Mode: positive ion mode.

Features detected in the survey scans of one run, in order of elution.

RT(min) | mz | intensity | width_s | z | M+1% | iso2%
12.21 | 240.095 | 1.7e1 | 5 | - | - | -
12.23 | 524.340 | 2.3e1 | 5 | - | - | -
12.24 | 416.200 | 1.5e1 | 9 | - | - | -
12.24 | 480.287 | 3.4e1 | 4 | - | - | -
12.24 | 545.339 | 2.6e1 | 3 | - | - | -
12.25 | 142.993 | 1.4e1 | 7 | - | - | -
12.25 | 137.966 | 1.3e1 | 4 | - | - | -
12.26 | 223.985 | 1.7e1 | 6 | - | - | -
12.26 | 154.982 | 1.6e1 | 3 | - | - | -
12.26 | 544.310 | 1.3e1 | 6 | - | - | -
12.27 | 261.214 | 2.5e1 | 9 | - | - | -
12.27 | 112.520 | 1.9e1 | 27 | - | - | -
12.28 | 158.963 | 3.4e1 | 3 | - | - | -
12.29 | 158.010 | 1.8e1 | 4 | - | - | -
12.30 | 433.215 | 7.1e1 | 13 | 1 | 33 | -
12.31 | 839.427 | 1.7e1 | 8 | - | - | -
12.33 | 130.969 | 1.4e1 | 6 | - | - | -
12.34 | 357.288 | 2.8e1 | 4 | - | - | -
12.34 | 140.996 | 2.3e1 | 7 | - | - | -
12.34 | 130.014 | 1.8e1 | 4 | - | - | -
12.35 | 704.348 | 1.3e1 | 4 | - | - | -
12.35 | 143.001 | 1.4e1 | 4 | - | - | -
12.36 | 139.991 | 5.1e1 | 39 | - | - | -
12.36 | 112.524 | 2.2e1 | 4 | - | - | -
12.36 | 416.213 | 1.6e1 | 5 | - | - | -
12.38 | 113.016 | 1.9e1 | 4 | - | - | -
12.39 | 703.337 | 3.5e1 | 3 | - | - | -
12.39 | 154.975 | 1.5e1 | 5 | - | - | -
12.40 | 158.964 | 4.1e1 | 16 | - | - | -
12.41 | 839.438 | 1.3e1 | 5 | 1 | 47 | -
12.42 | 335.242 | 4.6e1 | 10 | - | - | -
12.43 | 140.998 | 2.7e1 | 12 | - | - | -
12.44 | 539.282 | 2.8e1 | 4 | - | - | -
12.44 | 117.964 | 1.3e1 | 3 | - | - | -
12.45 | 113.969 | 3.7e1 | 8 | - | - | -
12.45 | 241.880 | 1.7e1 | 5 | - | - | -
12.46 | 130.968 | 1.3e1 | 4 | - | - | -
12.46 | 143.963 | 3.6e1 | 6 | - | - | -
12.46 | 142.994 | 1.3e1 | 5 | - | - | -
12.47 | 433.204 | 3.1e1 | 8 | - | - | -
12.47 | 158.007 | 2.7e1 | 4 | - | - | -
12.49 | 412.191 | 2.5e1 | 5 | - | - | -
12.49 | 145.958 | 2.0e1 | 5 | - | - | -
12.49 | 165.989 | 1.9e1 | 15 | - | - | -
12.49 | 545.299 | 1.7e1 | 4 | - | - | -
12.51 | 337.259 | 2.2e1 | 5 | - | - | -
12.52 | 839.427 | 1.5e1 | 7 | - | - | -
12.52 | 539.278 | 3.1e1 | 5 | - | - | -
12.53 | 111.524 | 3.8e1 | 56 | - | - | -
12.55 | 544.304 | 3.2e1 | 8 | 1 | 38 | -
12.55 | 415.209 | 2.5e1 | 4 | - | - | -
12.55 | 412.184 | 2.2e1 | 6 | - | - | -
12.55 | 355.271 | 2.0e1 | 5 | - | - | -
12.57 | 139.991 | 6.0e1 | 14 | - | - | -
12.57 | 149.024 | 3.5e1 | 6 | - | - | -
12.59 | 165.989 | 1.9e1 | 15 | - | - | -
12.59 | 128.953 | 1.7e1 | 8 | - | - | -
12.63 | 140.998 | 2.9e1 | 13 | - | - | -
12.64 | 130.008 | 1.4e1 | 4 | - | - | -
12.67 | 415.204 | 2.0e1 | 3 | - | - | -
12.68 | 143.963 | 4.0e1 | 10 | - | - | -
12.68 | 433.218 | 2.1e1 | 9 | - | - | -
12.70 | 112.521 | 2.3e1 | 14 | - | - | -
12.70 | 101.511 | 1.3e1 | 11 | - | - | -
12.72 | 243.877 | 1.3e1 | 2 | - | - | -
12.74 | 145.957 | 1.4e1 | 6 | - | - | -
12.75 | 100.017 | 1.4e1 | 31 | - | - | -
12.79 | 158.960 | 2.4e1 | 4 | - | - | -
12.79 | 158.008 | 1.6e1 | 6 | - | - | -
12.80 | 182.967 | 3.4e1 | 5 | - | - | -
12.80 | 112.523 | 2.5e1 | 6 | - | - | -
12.80 | 223.986 | 1.8e1 | 4 | - | - | -
12.81 | 117.964 | 2.0e1 | 5 | - | - | -
12.81 | 154.972 | 1.7e1 | 8 | - | - | -
12.82 | 110.022 | 3.3e1 | 3 | - | - | -
12.83 | 141.962 | 3.2e1 | 6 | - | - | -
12.84 | 184.985 | 4.7e1 | 28 | - | - | -
12.84 | 140.999 | 2.6e1 | 4 | - | - | -
12.85 | 139.993 | 6.9e1 | 17 | - | - | -
12.85 | 340.346 | 2.7e1 | 6 | - | - | -
12.86 | 158.963 | 3.2e1 | 5 | - | - | -
12.86 | 186.979 | 2.7e1 | 5 | - | - | -
12.86 | 101.076 | 1.8e1 | 14 | - | - | -
12.87 | 141.986 | 2.9e1 | 12 | - | - | -
12.88 | 335.247 | 4.2e1 | 4 | - | - | -
12.88 | 489.231 | 3.2e1 | 10 | - | - | -
12.90 | 143.962 | 4.2e1 | 16 | - | - | -
12.90 | 141.958 | 2.8e1 | 3 | - | - | -
12.90 | 158.002 | 1.7e1 | 7 | - | - | -
12.91 | 531.235 | 5.8e1 | 9 | - | - | -
12.92 | 509.257 | 7.5e1 | 13 | - | - | -
12.92 | 491.246 | 4.1e1 | 6 | - | - | -
12.92 | 113.017 | 2.4e1 | 6 | - | - | -
12.92 | 563.155 | 1.6e1 | 5 | - | - | -
12.93 | 546.302 | 5.2e1 | 3 | - | - | -
12.93 | 111.523 | 3.9e1 | 6 | - | - | -
12.95 | 184.985 | 5.2e1 | 4 | - | - | -
12.95 | 263.230 | 1.4e1 | 4 | - | - | -
12.96 | 340.343 | 3.3e1 | 8 | - | - | -
12.96 | 140.996 | 2.6e1 | 6 | - | - | -
12.96 | 503.249 | 1.5e1 | 7 | - | - | -
12.97 | 897.436 | 3.7e1 | 3 | - | - | -
12.98 | 338.266 | 6.2e1 | 4 | - | - | -
12.98 | 158.961 | 3.1e1 | 3 | - | - | -
12.99 | 113.020 | 2.5e1 | 44 | - | - | -
12.99 | 580.293 | 2.1e1 | 6 | - | - | -
13.00 | 659.312 | 4.7e1 | 5 | - | - | -
13.00 | 712.418 | 4.1e1 | 5 | - | - | -
13.00 | 588.328 | 3.6e1 | 10 | - | - | -
13.00 | 141.963 | 2.7e1 | 6 | - | - | -
13.00 | 141.990 | 2.7e1 | 5 | - | - | -
13.00 | 595.249 | 1.5e1 | 4 | - | - | -
13.01 | 546.297 | 5.9e1 | 4 | - | - | -
13.01 | 223.979 | 1.6e1 | 5 | - | - | -
13.01 | 137.967 | 1.5e1 | 11 | - | - | -
13.03 | 335.246 | 4.2e1 | 13 | - | - | -
13.03 | 158.964 | 3.3e1 | 7 | - | - | -
13.03 | 165.989 | 1.4e1 | 3 | - | - | -
13.04 | 712.428 | 5.0e1 | 7 | - | - | -
13.04 | 140.995 | 3.5e1 | 5 | - | - | -
13.05 | 874.455 | 5.1e1 | 7 | - | - | -
13.06 | 466.192 | 5.6e1 | 6 | 2 | 47 | -
13.06 | 742.428 | 3.5e1 | 2 | - | - | -
13.06 | 113.973 | 2.0e1 | 4 | - | - | -
13.07 | 139.990 | 5.5e1 | 7 | - | - | -
13.07 | 303.676 | 1.3e1 | 3 | - | - | -
13.07 | 890.474 | 7.7e1 | 11 | 1 | 49 | -
13.07 | 141.000 | 3.5e1 | 8 | - | - | -
13.07 | 748.377 | 3.4e1 | 4 | - | - | -
13.07 | 464.190 | 1.7e1 | 4 | - | - | -
13.07 | 678.426 | 1.3e1 | 9 | - | - | -
13.08 | 184.984 | 4.9e1 | 7 | - | - | -
13.08 | 743.427 | 1.8e1 | 3 | - | - | -
13.09 | 271.184 | 2.1e1 | 6 | - | - | -
13.09 | 547.360 | 1.8e1 | 5 | - | - | -
13.09 | 158.006 | 1.5e1 | 4 | - | - | -
13.09 | 335.139 | 1.5e1 | 5 | - | - | -
13.10 | 340.350 | 3.2e1 | 5 | - | - | -
13.10 | 110.023 | 2.3e1 | 12 | - | - | -
13.11 | 465.692 | 3.0e1 | 3 | - | - | -
13.11 | 223.986 | 1.9e1 | 9 | - | - | -
13.11 | 284.904 | 1.6e1 | 6 | - | - | -
13.12 | 353.252 | 4.5e1 | 10 | - | - | -
13.12 | 143.966 | 4.3e1 | 6 | - | - | -
13.12 | 111.523 | 3.7e1 | 7 | - | - | -
13.12 | 113.020 | 2.8e1 | 5 | - | - | -
13.12 | 158.961 | 2.6e1 | 3 | - | - | -
13.12 | 524.270 | 2.1e1 | 5 | - | - | -
13.12 | 117.966 | 1.5e1 | 5 | - | - | -
13.13 | 263.228 | 2.8e1 | 4 | - | - | -
13.13 | 742.416 | 2.7e1 | 7 | - | - | -
13.14 | 241.878 | 1.6e1 | 8 | - | - | -
13.14 | 869.419 | 1.6e1 | 4 | - | - | -
13.14 | 100.018 | 1.6e1 | 4 | - | - | -
13.15 | 340.339 | 3.2e1 | 5 | - | - | -
13.16 | 874.449 | 2.3e1 | 3 | - | - | -
13.18 | 100.015 | 1.6e1 | 10 | - | - | -
13.18 | 243.881 | 2.7e1 | 12 | - | - | -
13.19 | 139.989 | 6.9e1 | 6 | - | - | -
13.19 | 182.967 | 3.5e1 | 6 | - | - | -
13.19 | 493.133 | 2.5e1 | 5 | - | - | -
13.21 | 263.231 | 5.4e1 | 9 | - | - | -
13.21 | 869.416 | 2.9e1 | 2 | - | - | -
13.21 | 145.957 | 2.2e1 | 11 | - | - | -
13.21 | 154.967 | 1.9e1 | 7 | - | - | -
13.21 | 375.229 | 1.5e1 | 4 | - | - | -
13.22 | 101.075 | 1.5e1 | 4 | - | - | -
13.23 | 435.232 | 7.7e1 | 14 | - | - | -
13.23 | 779.394 | 5.0e1 | 4 | - | - | -
13.23 | 489.137 | 2.4e1 | 6 | - | - | -
13.24 | 491.140 | 6.3e1 | 13 | - | - | -
13.25 | 338.264 | 6.9e1 | 11 | - | - | -
13.25 | 112.519 | 2.6e1 | 5 | - | - | -
13.25 | 245.221 | 1.7e1 | 5 | - | - | -
13.26 | 139.991 | 5.7e1 | 9 | - | - | -
13.26 | 141.002 | 2.3e1 | 5 | - | - | -
13.26 | 419.240 | 2.1e1 | 5 | - | - | -
13.27 | 223.985 | 2.1e1 | 11 | - | - | -
13.28 | 457.205 | 6.4e1 | 5 | - | - | -
13.28 | 545.343 | 6.0e1 | 5 | - | - | -
13.28 | 158.966 | 3.0e1 | 14 | - | - | -
13.29 | 113.976 | 2.2e1 | 5 | - | - | -
13.29 | 117.965 | 1.5e1 | 8 | - | - | -
13.30 | 527.348 | 1.6e1 | 6 | - | - | -
13.31 | 497.285 | 1.4e1 | 8 | - | - | -
13.31 | 723.403 | 1.3e1 | 4 | - | - | -
13.31 | 555.256 | 1.3e1 | 4 | - | - | -
13.32 | 545.352 | 6.2e1 | 11 | - | - | -
13.32 | 101.073 | 2.1e1 | 8 | - | - | -
13.32 | 269.165 | 1.6e1 | 3 | - | - | -
13.32 | 137.965 | 1.3e1 | 6 | - | - | -
13.33 | 775.446 | 1.9e1 | 6 | - | - | -
13.33 | 241.882 | 1.4e1 | 10 | - | - | -
13.34 | 577.370 | 2.2e1 | 5 | - | - | -
13.34 | 141.957 | 1.7e1 | 6 | - | - | -
13.34 | 261.212 | 2.6e1 | 6 | - | - | -
13.35 | 779.397 | 6.1e1 | 9 | 1 | 55 | -
13.35 | 143.965 | 3.9e1 | 11 | - | - | -
13.35 | 113.967 | 2.8e1 | 6 | - | - | -
13.36 | 141.988 | 4.2e1 | 8 | - | - | -
13.37 | 774.439 | 3.6e1 | 6 | - | - | -
13.37 | 145.958 | 1.8e1 | 5 | - | - | -
13.38 | 925.454 | 2.0e1 | 7 | - | - | -
13.39 | 140.996 | 3.3e1 | 5 | - | - | -
13.39 | 335.245 | 2.8e1 | 9 | - | - | -
13.39 | 110.022 | 2.5e1 | 25 | - | - | -
13.42 | 165.989 | 2.2e1 | 6 | - | - | -
13.43 | 270.083 | 3.1e1 | 5 | - | - | -
13.43 | 536.138 | 1.3e1 | 4 | - | - | -
13.45 | 184.986 | 5.0e1 | 28 | - | - | -
13.45 | 529.361 | 2.5e1 | 4 | - | - | -
13.47 | 448.232 | 3.9e1 | 4 | - | - | -
13.47 | 300.967 | 1.5e1 | 3 | - | - | -
13.49 | 531.237 | 4.9e1 | 14 | - | - | -
13.49 | 115.969 | 3.3e1 | 78 | - | - | -
13.51 | 143.960 | 4.5e1 | 10 | - | - | -
13.51 | 112.521 | 3.3e1 | 41 | - | - | -
13.51 | 578.149 | 2.5e1 | 6 | - | - | -
13.51 | 449.234 | 1.4e1 | 8 | - | - | -
13.51 | 888.474 | 3.1e1 | 9 | - | - | -
13.51 | 524.349 | 1.9e1 | 4 | - | - | -
13.51 | 291.598 | 1.8e1 | 7 | - | - | -
13.52 | 509.256 | 7.8e1 | 11 | - | - | -
13.52 | 140.999 | 4.1e1 | 13 | - | - | -
13.52 | 510.247 | 3.4e1 | 5 | - | - | -
13.52 | 484.239 | 2.6e1 | 4 | - | - | -
13.52 | 543.321 | 1.3e1 | 5 | - | - | -
13.53 | 448.236 | 4.4e1 | 6 | - | - | -
13.53 | 182.967 | 3.3e1 | 6 | - | - | -
13.53 | 336.311 | 2.5e1 | 7 | - | - | -
13.54 | 530.362 | 2.5e1 | 6 | - | - | -
13.54 | 524.204 | 1.3e1 | 6 | - | - | -
13.55 | 529.352 | 6.8e1 | 9 | - | - | -
13.55 | 464.189 | 3.2e1 | 8 | - | - | -
13.55 | 271.083 | 2.3e1 | 6 | - | - | -
13.55 | 617.381 | 2.2e1 | 5 | - | - | -
13.55 | 101.077 | 2.0e1 | 18 | - | - | -
13.55 | 673.387 | 2.0e1 | 5 | - | - | -
13.55 | 600.382 | 2.0e1 | 4 | - | - | -
13.55 | 100.016 | 1.6e1 | 7 | - | - | -
13.55 | 137.970 | 1.5e1 | 5 | - | - | -
13.55 | 943.433 | 1.3e1 | 4 | - | - | -
13.56 | 893.418 | 6.4e1 | 6 | 1 | 56 | -
13.56 | 889.477 | 3.1e1 | 5 | - | - | -
13.56 | 540.157 | 3.4e1 | 10 | - | - | -
13.56 | 113.021 | 2.7e1 | 6 | - | - | -
13.56 | 973.352 | 2.6e1 | 7 | - | - | -
13.56 | 600.366 | 2.2e1 | 4 | - | - | -
13.56 | 991.466 | 2.1e1 | 10 | - | - | -
13.57 | 270.088 | 5.4e1 | 13 | - | - | -
13.57 | 263.230 | 4.7e1 | 2 | - | - | -
13.58 | 302.969 | 6.3e1 | 10 | - | - | -
13.58 | 143.962 | 3.8e1 | 4 | - | - | -
13.59 | 965.468 | 4.8e1 | 7 | 1 | 70 | -
13.59 | 338.263 | 4.3e1 | 5 | - | - | -
13.59 | 917.451 | 4.2e1 | 10 | - | - | -
13.59 | 537.154 | 3.4e1 | 10 | - | - | -
13.59 | 966.446 | 2.6e1 | 4 | - | - | -
13.60 | 223.985 | 1.8e1 | 4 | - | - | -
13.60 | 634.363 | 1.6e1 | 4 | - | - | -
13.61 | 290.599 | 4.4e1 | 14 | - | - | -
13.61 | 418.227 | 3.4e1 | 6 | - | - | -
13.62 | 541.148 | 4.5e1 | 6 | - | - | -
13.62 | 918.449 | 1.9e1 | 4 | - | - | -
13.62 | 529.364 | 3.6e1 | 5 | - | - | -
13.63 | 484.253 | 1.9e1 | 3 | - | - | -
13.64 | 184.983 | 5.5e1 | 7 | - | - | -
13.65 | 939.413 | 1.3e1 | 4 | - | - | -
13.67 | 600.377 | 2.3e1 | 4 | - | - | -
13.67 | 115.972 | 2.8e1 | 14 | - | - | -
13.67 | 145.952 | 2.4e1 | 6 | - | - | -
13.68 | 491.137 | 3.6e1 | 9 | - | - | -
13.68 | 493.137 | 2.0e1 | 10 | - | - | -
13.70 | 277.206 | 2.5e1 | 5 | - | - | -
13.71 | 457.208 | 6.8e1 | 15 | - | - | -
13.72 | 115.967 | 2.2e1 | 4 | - | - | -
13.72 | 313.889 | 1.4e1 | 6 | - | - | -
13.72 | 263.228 | 6.9e1 | 10 | 1 | 26 | -
13.72 | 336.313 | 6.4e1 | 7 | - | - | -
13.72 | 418.231 | 5.9e1 | 10 | - | - | -
13.72 | 435.225 | 4.6e1 | 6 | - | - | -
13.72 | 141.962 | 3.3e1 | 5 | - | - | -
13.72 | 101.075 | 2.1e1 | 6 | - | - | -
13.72 | 165.990 | 1.7e1 | 3 | - | - | -
13.73 | 184.988 | 5.3e1 | 6 | - | - | -
13.73 | 186.982 | 3.2e1 | 4 | - | - | -
13.73 | 338.267 | 3.1e1 | 5 | - | - | -
13.74 | 110.022 | 2.2e1 | 10 | - | - | -
13.74 | 223.985 | 2.2e1 | 4 | - | - | -
13.74 | 158.962 | 2.1e1 | 5 | - | - | -
13.74 | 335.241 | 1.4e1 | 6 | - | - | -
13.75 | 593.039 | 1.3e1 | 5 | - | - | -
13.77 | 143.965 | 5.8e1 | 10 | - | - | -
13.77 | 491.142 | 4.9e1 | 5 | - | - | -
13.77 | 101.080 | 1.7e1 | 4 | - | - | -
13.78 | 113.018 | 3.3e1 | 20 | - | - | -
13.78 | 269.957 | 1.8e1 | 3 | - | - | -
13.79 | 418.223 | 4.3e1 | 8 | - | - | -
13.79 | 223.982 | 2.0e1 | 5 | - | - | -
13.79 | 617.381 | 1.8e1 | 6 | - | - | -
13.80 | 142.993 | 1.6e1 | 13 | - | - | -
13.82 | 141.957 | 2.1e1 | 6 | - | - | -
13.82 | 563.354 | 2.0e1 | 3 | - | - | -
13.83 | 599.376 | 2.3e1 | 6 | - | - | -
13.83 | 385.266 | 1.8e1 | 7 | - | - | -
13.84 | 101.076 | 1.7e1 | 3 | - | - | -
13.85 | 243.879 | 4.5e1 | 9 | - | - | -
13.85 | 491.148 | 3.9e1 | 8 | - | - | -
13.85 | 284.899 | 1.8e1 | 5 | - | - | -
13.89 | 143.961 | 6.0e1 | 13 | - | - | -
13.89 | 186.979 | 4.0e1 | 3 | - | - | -
13.89 | 115.968 | 2.4e1 | 8 | - | - | -
13.89 | 158.966 | 2.1e1 | 6 | - | - | -
13.89 | 489.324 | 1.7e1 | 5 | - | - | -
13.93 | 141.990 | 3.2e1 | 6 | - | - | -
13.93 | 223.988 | 2.4e1 | 9 | - | - | -
13.94 | 284.902 | 2.2e1 | 5 | - | - | -
13.94 | 145.955 | 2.2e1 | 12 | - | - | -
13.94 | 113.968 | 1.7e1 | 22 | - | - | -
13.95 | 100.514 | 6.9e1 | 67 | 1 | 15 | -
13.96 | 399.246 | 1.4e1 | 7 | - | - | -
13.97 | 615.366 | 3.9e1 | 6 | - | - | -
13.97 | 618.382 | 3.8e1 | 6 | - | - | -
13.97 | 144.986 | 1.6e1 | 7 | - | - | -
13.97 | 158.959 | 1.5e1 | 3 | - | - | -
13.98 | 140.997 | 4.6e1 | 13 | - | - | -
13.98 | 182.962 | 3.6e1 | 3 | - | - | -
13.98 | 649.358 | 1.9e1 | 3 | - | - | -
13.99 | 184.985 | 6.8e1 | 16 | - | - | -
13.99 | 633.375 | 5.7e1 | 5 | - | - | -
13.99 | 616.373 | 3.9e1 | 13 | - | - | -
13.99 | 550.356 | 3.3e1 | 10 | - | - | -
13.99 | 101.512 | 1.5e1 | 5 | - | - | -
14.00 | 115.972 | 2.6e1 | 5 | - | - | -
14.00 | 435.235 | 2.2e1 | 5 | - | - | -
14.01 | 599.373 | 7.7e1 | 8 | - | - | -
14.01 | 143.964 | 5.8e1 | 15 | - | - | -
14.01 | 601.382 | 2.8e1 | 4 | - | - | -
14.01 | 100.017 | 2.0e1 | 24 | - | - | -
14.02 | 223.984 | 2.3e1 | 6 | - | - | -
14.03 | 110.023 | 2.5e1 | 12 | - | - | -
14.03 | 245.873 | 1.6e1 | 6 | - | - | -
14.05 | 264.235 | 1.8e1 | 8 | - | - | -
14.05 | 355.270 | 4.8e1 | 7 | - | - | -
14.05 | 113.020 | 2.8e1 | 52 | - | - | -
14.06 | 115.968 | 3.1e1 | 5 | - | - | -
14.06 | 284.901 | 2.0e1 | 3 | - | - | -
14.07 | 154.970 | 1.6e1 | 4 | - | - | -
14.08 | 263.231 | 7.6e1 | 10 | - | - | -
14.08 | 245.223 | 2.7e1 | 7 | - | - | -
14.08 | 142.991 | 1.8e1 | 3 | - | - | -
14.08 | 149.028 | 1.4e1 | 4 | - | - | -
14.11 | 143.962 | 5.2e1 | 3 | - | - | -
14.11 | 101.076 | 2.2e1 | 11 | - | - | -
14.11 | 374.286 | 5.4e1 | 5 | - | - | -
14.11 | 333.139 | 5.1e1 | 4 | - | - | -
14.12 | 110.022 | 2.4e1 | 9 | - | - | -
14.13 | 100.514 | 5.8e1 | 9 | - | - | -
14.13 | 332.134 | 3.1e1 | 7 | - | - | -
14.13 | 109.109 | 1.7e1 | 5 | - | - | -
14.14 | 112.519 | 2.8e1 | 10 | - | - | -
14.14 | 109.105 | 1.9e1 | 5 | - | - | -
14.14 | 195.137 | 1.5e1 | 4 | - | - | -
14.14 | 334.132 | 1.4e1 | 5 | - | - | -
14.16 | 617.377 | 3.8e1 | 5 | - | - | -
14.16 | 483.249 | 3.1e1 | 4 | - | - | -
14.16 | 491.140 | 2.4e1 | 3 | - | - | -
14.16 | 600.375 | 7.8e1 | 6 | - | - | -
14.16 | 261.213 | 5.8e1 | 7 | - | - | -
14.16 | 309.091 | 1.9e1 | 7 | - | - | -
14.17 | 493.140 | 1.5e1 | 5 | - | - | -
14.18 | 1046.522 | 2.0e1 | 3 | - | - | -
14.18 | 634.365 | 1.8e1 | 4 | - | - | -
14.19 | 1145.618 | 1.7e1 | 4 | - | - | -
14.20 | 540.158 | 3.4e1 | 6 | - | - | -
14.20 | 765.334 | 2.9e1 | 6 | - | - | -
14.21 | 551.378 | 4.1e1 | 4 | - | - | -
14.21 | 273.072 | 3.6e1 | 5 | - | - | -
14.21 | 768.332 | 1.9e1 | 2 | - | - | -
14.21 | 750.368 | 1.8e1 | 3 | - | - | -
14.21 | 110.024 | 1.7e1 | 8 | - | - | -
14.22 | 757.470 | 5.5e1 | 7 | - | - | -
14.22 | 143.966 | 4.8e1 | 7 | - | - | -
14.22 | 141.000 | 3.2e1 | 8 | - | - | -
14.22 | 386.168 | 2.5e1 | 4 | - | - | -
14.22 | 763.388 | 1.8e1 | 5 | - | - | -
14.22 | 667.335 | 5.8e1 | 3 | 1 | 35 | -
14.22 | 141.986 | 4.6e1 | 9 | - | - | -
14.22 | 691.349 | 3.8e1 | 5 | - | - | -
14.22 | 811.465 | 3.4e1 | 6 | - | - | -
14.22 | 487.317 | 2.6e1 | 2 | - | - | -
14.23 | 615.368 | 6.7e1 | 3 | - | - | -
14.23 | 627.292 | 4.8e1 | 7 | - | - | -
14.23 | 694.403 | 4.5e1 | 5 | - | - | -
14.23 | 738.366 | 2.9e1 | 4 | - | - | -
14.23 | 353.263 | 2.9e1 | 4 | - | - | -
14.23 | 272.086 | 1.9e1 | 7 | - | - | -
14.23 | 991.475 | 1.8e1 | 6 | - | - | -
14.24 | 813.331 | 7.4e1 | 5 | 1 | 60 | 68
14.24 | 740.872 | 6.6e1 | 6 | - | - | -
